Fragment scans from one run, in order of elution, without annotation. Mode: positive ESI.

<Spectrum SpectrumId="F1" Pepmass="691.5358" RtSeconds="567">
<moz>69.0729 80.0505 86.0981 123.1216 125.0619 132.1003 199.1856 200.1625 227.1763 245.1852 256.2660 310.3151 311.3138 332.2956 333.2776 358.2770 381.2787 381.3032 382.2987 382.3289 419.3581 419.3696 435.2936 447.3640 464.3764 465.3624 465.4042 532.4479 532.4672 560.4374 560.4474 578.4525 578.4866 656.5076 663.5199 663.5636</moz>
<I>7 8 65 11 17 16 27 18 26 100 9 83 77 41 10 11 7 93 81 8 42 35 9 77 15 20 9 10 7 17 7 66 14 11 7 15</I>
</Spectrum>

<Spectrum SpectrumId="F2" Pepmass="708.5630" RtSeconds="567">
<moz>86.0970 199.1808 227.1740 245.1851 358.2663 419.3636 427.2875 447.3584 465.3691 578.4462 672.5388 691.5320</moz>
<I>16 8 8 36 6 16 4 38 7 21 4 100</I>
</Spectrum>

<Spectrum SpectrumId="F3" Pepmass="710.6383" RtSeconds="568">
<moz>245.1870 246.1871 310.3123 365.3174 383.3290 401.3011 401.3415 409.4149 449.3646 665.5222 665.5623 674.6610 692.5811 692.6534 693.5303 693.5598</moz>
<I>6 5 7 8 10 5 100 7 4 11 4 44 6 5 7 5</I>
</Spectrum>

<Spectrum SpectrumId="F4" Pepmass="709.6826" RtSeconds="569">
<moz>364.3637 381.3776 409.4141 673.6616 674.6483 691.6631 692.5350 709.6817</moz>
<I>4 18 17 100 5 35 10 66</I>
</Spectrum>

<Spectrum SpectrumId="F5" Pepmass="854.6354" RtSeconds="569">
<moz>131.0849 219.1670 219.1759 255.1995 260.2387 277.2165 351.3377 383.3347 384.3115 384.3302 412.3647 412.3849 421.3633 429.3785 470.3813 656.5397 656.5656 674.5461 674.5632 674.5864 692.5867 693.6313 801.5609 801.5764 801.6168 801.6528 818.5451 818.6967 819.5730 836.6078 836.6357 836.6754 837.5704 837.5949 837.6889 854.6328</moz>
<I>4 13 5 13 8 6 17 7 28 28 32 5 10 7 14 9 14 9 20 11 100 19 7 29 7 14 14 10 31 26 23 17 7 7 14 56</I>
</Spectrum>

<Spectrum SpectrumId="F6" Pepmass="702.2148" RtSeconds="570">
<moz>281.0530 341.0172 355.0716 371.1020 384.3263 385.3305 401.3554 402.3580 429.0869 445.1206 665.5977 666.6026 684.6107</moz>
<I>5 7 13 9 19 26 8 23 7 5 7 100 17</I>
</Spectrum>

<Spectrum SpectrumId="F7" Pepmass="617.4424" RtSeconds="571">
<moz>110.1033 135.1162 145.0306 177.0549 374.2712 522.6019 522.6233 582.4528 600.4594 617.4478</moz>
<I>2 4 5 27 3 10 9 22 3 100</I>
</Spectrum>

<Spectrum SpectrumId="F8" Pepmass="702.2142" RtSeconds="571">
<moz>281.0525 341.0192 355.0714 371.1017 384.3265 385.3304 401.3529 402.3575 429.0882 445.1182 665.5976 666.6006 684.6111</moz>
<I>6 8 16 9 18 37 9 29 9 6 7 100 18</I>
</Spectrum>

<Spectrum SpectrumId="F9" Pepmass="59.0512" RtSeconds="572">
<moz>41.0411 42.0133 43.0202 59.0491</moz>
<I>8 17 100 11</I>
</Spectrum>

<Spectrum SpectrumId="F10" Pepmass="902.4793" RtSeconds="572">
<moz>120.0844 189.1029 315.1168 386.3410 443.3015 460.3293 461.3182 523.2159 540.2585 572.2802 607.4061 687.3300 687.3834 719.3622 870.4529 902.4778</moz>
<I>4 7 9 6 7 65 6 11 100 9 13 51 7 14 40 46</I>
</Spectrum>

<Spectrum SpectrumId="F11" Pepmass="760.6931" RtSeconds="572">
<moz>384.3234 401.3493 665.5198 665.5948 666.6261 683.6160 701.6171 760.6917</moz>
<I>37 29 5 100 6 22 50 13</I>
</Spectrum>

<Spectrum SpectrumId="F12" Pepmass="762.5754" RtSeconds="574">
<moz>263.2316 272.2626 275.2410 292.2642 338.1609 348.2838 357.3090 373.1884 384.3366 385.3267 386.3363 401.3486 402.3460 429.3793 435.3211 534.4810 546.4921 564.5029 582.4942 666.6171 667.5923 667.6201 681.5992 685.6194 703.6356 709.5643 726.5562 745.3494 745.5115 762.5707</moz>
<I>6 11 4 13 8 5 5 5 17 10 9 6 13 14 5 5 53 100 16 5 31 5 7 15 16 5 35 9 5 34</I>
</Spectrum>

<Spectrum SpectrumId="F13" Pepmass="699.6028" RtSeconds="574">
<moz>105.0693 382.3046 384.3236 399.3445 401.3466 401.3710 407.3816 417.3559 663.5764 663.6150 664.4964 664.5718 681.5898 696.5651 699.5939</moz>
<I>4 17 23 14 10 7 12 6 61 16 4 11 100 4 56</I>
</Spectrum>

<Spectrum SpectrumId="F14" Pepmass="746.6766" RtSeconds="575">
<moz>355.2988 384.3256 401.3488 665.5963 666.6075 683.5980 693.6240 693.6517 701.6168 729.6445</moz>
<I>6 54 38 100 5 16 11 7 32 12</I>
</Spectrum>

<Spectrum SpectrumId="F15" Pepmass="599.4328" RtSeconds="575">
<moz>81.0728 93.0687 95.0870 109.0646 109.1020 121.1040 123.1182 136.1171 151.1164 188.1194 343.1822 375.2420 375.2721 546.4532 581.4031 581.4399</moz>
<I>15 6 13 7 5 14 22 8 16 18 100 6 19 23 20 43</I>
</Spectrum>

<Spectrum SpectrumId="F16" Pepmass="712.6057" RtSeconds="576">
<moz>278.2502 335.3311 367.3182 401.3577 415.3521 415.3763 437.3630 622.5460 640.5767 649.5392 658.5737 658.6422 659.5439 659.5905 676.5784 676.6112 677.4901 677.5227 677.5512 677.5854 694.6029 694.6452 695.5137 712.6017</moz>
<I>10 6 5 4 16 8 5 4 11 10 62 6 6 4 100 36 15 4 4 7 55 7 6 19</I>
</Spectrum>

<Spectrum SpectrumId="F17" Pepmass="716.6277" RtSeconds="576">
<moz>337.2802 365.2611 382.2953 382.3174 384.3185 399.3399 401.3534 662.5710 663.5800 680.5665 680.5994 681.5266 681.5795 681.6443 698.5380 698.6363 699.6079 699.6337</moz>
<I>5 5 5 9 19 10 19 10 58 5 14 12 100 12 14 36 57 11</I>
</Spectrum>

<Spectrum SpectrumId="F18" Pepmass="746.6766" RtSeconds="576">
<moz>355.2955 384.3250 401.3542 412.3663 665.5972 683.6063 693.6278 701.6124 729.6333 746.6782</moz>
<I>4 29 33 4 100 21 19 62 9 9</I>
</Spectrum>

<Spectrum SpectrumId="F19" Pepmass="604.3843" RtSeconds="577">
<moz>87.0454 91.0610 121.0665 163.0748 177.1270 207.1001 219.1465 263.1625 299.2683 475.2281 531.2913 551.3926 551.4888 569.4581</moz>
<I>21 4 13 6 56 39 5 100 5 15 27 7 7 7</I>
</Spectrum>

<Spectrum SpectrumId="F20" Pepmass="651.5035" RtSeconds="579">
<moz>86.0971 121.1006 132.0999 147.0872 155.1175 157.1331 185.1299 201.1283 203.1390 253.1853 298.3427 313.2605 316.2231 336.2917 421.3761 421.3893 449.3702 467.3817 467.4026 520.4103 538.4202 550.6060 550.6325 550.6656 633.4836 651.4949</moz>
<I>45 4 19 5 7 15 30 7 78 7 7 7 16 16 14 18 91 27 4 11 54 23 53 18 12 100</I>
</Spectrum>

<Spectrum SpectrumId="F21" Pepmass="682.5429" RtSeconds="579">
<moz>217.1549 364.3556 365.3620 381.3826 382.3885 449.3698 493.3897 566.4498 646.6315 664.6359 665.5251</moz>
<I>6 6 4 15 23 7 7 5 100 27 17</I>
</Spectrum>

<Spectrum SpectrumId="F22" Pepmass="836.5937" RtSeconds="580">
<moz>81.0718 167.1035 223.1709 257.2240 263.2368 384.3287 386.3235 386.3398 401.3521 445.3600 493.3964 665.5659 665.6023 665.6224 685.5177 701.5941 701.6183 721.5417 765.6058 801.5050 801.5517 801.6150 818.5695</moz>
<I>9 5 12 9 9 45 8 33 17 12 6 7 18 11 15 7 11 11 12 8 100 12 8</I>
</Spectrum>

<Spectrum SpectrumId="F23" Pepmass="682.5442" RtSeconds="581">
<moz>100.1120 217.1523 365.3607 381.3829 382.3880 449.3719 493.3959 566.4520 646.6312 664.6410 665.5221</moz>
<I>4 7 6 18 24 6 5 5 100 24 17</I>
</Spectrum>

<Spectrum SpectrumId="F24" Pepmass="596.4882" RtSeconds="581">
<moz>81.0700 159.1173 251.1995 266.9957 281.0493 282.0498 311.2554 325.2380 561.4454 578.5176 579.4661</moz>
<I>4 4 12 4 11 5 21 9 100 20 4</I>
</Spectrum>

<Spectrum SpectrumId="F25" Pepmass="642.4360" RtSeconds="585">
<moz>105.0702 129.0542 313.2742 339.2982 385.2964 467.3737 479.3822 519.3345 579.5019 589.4447 589.4827 589.5332 606.5281 607.4050 607.4830 607.5053 624.5208 625.4050 642.4456</moz>
<I>79 4 14 4 8 5 5 9 6 5 15 5 12 8 19 5 8 100 6</I>
</Spectrum>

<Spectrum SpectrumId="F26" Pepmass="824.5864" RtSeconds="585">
<moz>384.3241 429.2977 771.5465 789.5519 824.5917</moz>
<I>8 5 15 100 31</I>
</Spectrum>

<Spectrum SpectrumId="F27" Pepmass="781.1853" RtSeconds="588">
<moz>73.0534 102.1233 225.0630 271.0020 283.0613 284.0674 343.0147 353.1454 355.0670 357.0587 358.0762 359.0717 360.0668 373.1038 393.3432 397.3409 429.3655 445.1256 506.0920 746.1858 781.1863</moz>
<I>3 2 3 3 3 4 5 6 2 3 8 3 2 6 3 2 42 3 2 5 100</I>
</Spectrum>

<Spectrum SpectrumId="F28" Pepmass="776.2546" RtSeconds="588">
<moz>73.0467 147.0646 207.0281 223.0653 267.0003 281.0511 297.0842 303.3056 321.3161 338.3370 341.0178 355.0689 371.1007 415.0283 429.0909 445.1217 503.1079 519.1341 741.1953 741.5600 776.2524</moz>
<I>5 7 5 16 27 52 11 6 5 7 37 100 75 10 43 27 20 9 14 7 12</I>
</Spectrum>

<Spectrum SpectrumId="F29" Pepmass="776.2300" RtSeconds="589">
<moz>73.0480 147.0656 207.0331 221.0861 223.0647 267.0002 281.0501 297.0833 341.0181 355.0702 371.1008 415.0416 429.0896 445.1198 503.1089 519.1410 741.1964 776.2294</moz>
<I>6 5 6 4 14 25 53 12 50 100 79 6 47 40 26 9 13 33</I>
</Spectrum>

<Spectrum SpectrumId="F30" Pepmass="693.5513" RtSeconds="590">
<moz>86.0966 132.1027 155.1161 199.1821 200.1663 206.1868 227.1760 245.1862 267.2383 292.2929 336.2898 358.2711 381.3875 421.3778 421.4076 427.2975 435.3875 449.3763 466.4086 467.3870 534.4504 562.4647 580.4647 665.5646 675.5212 675.5618 675.6856 693.5539</moz>
<I>47 4 4 16 4 4 15 82 3 5 7 10 3 34 4 9 3 67 7 22 4 11 59 8 8 5 5 100</I>
</Spectrum>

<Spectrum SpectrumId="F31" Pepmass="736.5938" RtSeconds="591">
<moz>86.0990 199.1813 227.1736 245.1851 358.2694 421.3803 427.2900 447.3957 449.3707 475.3869 493.3901 563.4941 578.4844 606.4930 691.5570 701.5604 718.5759 719.5600 720.5828 736.5989</moz>
<I>19 16 4 51 10 10 6 15 7 33 6 5 7 32 8 13 13 100 7 60</I>
</Spectrum>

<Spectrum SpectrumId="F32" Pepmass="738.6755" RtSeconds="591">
<moz>86.0966 227.1714 245.1855 312.3263 358.2703 421.3818 427.3560 447.4041 449.3709 449.3915 466.3991 467.3839 580.4572 580.4833 665.5495 685.5827 685.6028 693.5538 694.5602 703.5408 720.5954 721.5796 738.6793</moz>
<I>13 4 27 82 11 10 100 4 20 6 6 7 19 13 7 6 5 60 6 8 5 5 5</I>
</Spectrum>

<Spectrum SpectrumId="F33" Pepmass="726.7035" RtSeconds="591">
<moz>117.1400 169.1214 312.3237 359.2820 364.3571 381.3855 384.3264 397.3466 415.3601 645.5864 645.6146 645.6420 655.5646 663.6308 663.6558 672.5748 681.6091 681.6411 681.6653 691.5660 691.6143 708.5994 709.4911 709.5607</moz>
<I>5 4 13 8 8 55 4 21 25 5 100 92 24 11 20 22 5 89 30 6 11 39 6 17</I>
</Spectrum>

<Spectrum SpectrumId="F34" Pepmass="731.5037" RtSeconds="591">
<moz>131.0815 163.1097 307.1973 309.2026 381.3795 384.3252 385.3275 386.3310 402.3570 403.3606 403.3748 423.3434 423.3646 551.4860 645.6257 645.6716 668.5959 668.6210 686.6570 695.6094 695.6448 696.4963 696.6529 713.4922 713.5359 713.6299 731.5000</moz>
<I>5 8 5 10 13 9 12 6 12 6 4 20 9 91 11 15 4 38 8 8 12 8 20 30 44 4 100</I>
</Spectrum>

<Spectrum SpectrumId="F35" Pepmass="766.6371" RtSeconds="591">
<moz>74.0968 89.0602 149.1289 185.1352 227.1759 307.1825 373.2703 393.3461 411.3625 423.3594 428.3547 429.3726 666.5954 693.5708 731.4940 731.5485 749.5094 766.6483</moz>
<I>15 4 7 5 5 4 4 7 26 9 25 100 9 14 16 12 22 34</I>
</Spectrum>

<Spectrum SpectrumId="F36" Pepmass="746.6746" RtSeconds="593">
<moz>384.3276 401.3528 665.5945 683.6033 693.6309 701.6154 728.5710 746.6720</moz>
<I>43 37 100 24 9 52 5 4</I>
</Spectrum>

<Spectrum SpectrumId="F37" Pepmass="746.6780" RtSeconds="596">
<moz>384.3294 401.3554 665.5951 666.6092 683.6125 693.6357 701.6224 723.6011</moz>
<I>29 25 100 5 18 5 56 56</I>
</Spectrum>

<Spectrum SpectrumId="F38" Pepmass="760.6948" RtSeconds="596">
<moz>384.3242 401.3537 665.5929 683.6039 689.5344 701.6197 707.5298 725.5607 760.7028</moz>
<I>36 35 100 28 6 53 6 9 6</I>
</Spectrum>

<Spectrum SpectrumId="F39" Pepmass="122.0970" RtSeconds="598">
<moz>41.0410 51.0247 53.0407 65.0387 66.0464 67.0485 77.0392 78.0353 79.0542 80.0493 81.0685 91.0392 92.0496 93.0545 94.0621 105.0683 106.0645 107.0715 120.0797 122.0946</moz>
<I>2 4 5 4 5 3 36 4 39 6 6 2 3 2 2 4 38 21 11 100</I>
</Spectrum>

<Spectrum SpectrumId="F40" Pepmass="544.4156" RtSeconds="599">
<moz>67.0594 71.0869 80.0463 80.0498 111.1155 136.1062 217.1965 509.4052 527.4315 528.4456 544.4144</moz>
<I>4 4 3 4 2 10 2 5 15 19 100</I>
</Spectrum>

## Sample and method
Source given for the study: unidentified soil organisms
Mass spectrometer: TripleTOF 5600
Material: soil
Method: positive mode, TripleTOF 5600
Title: Nitrogen deposition soil samples
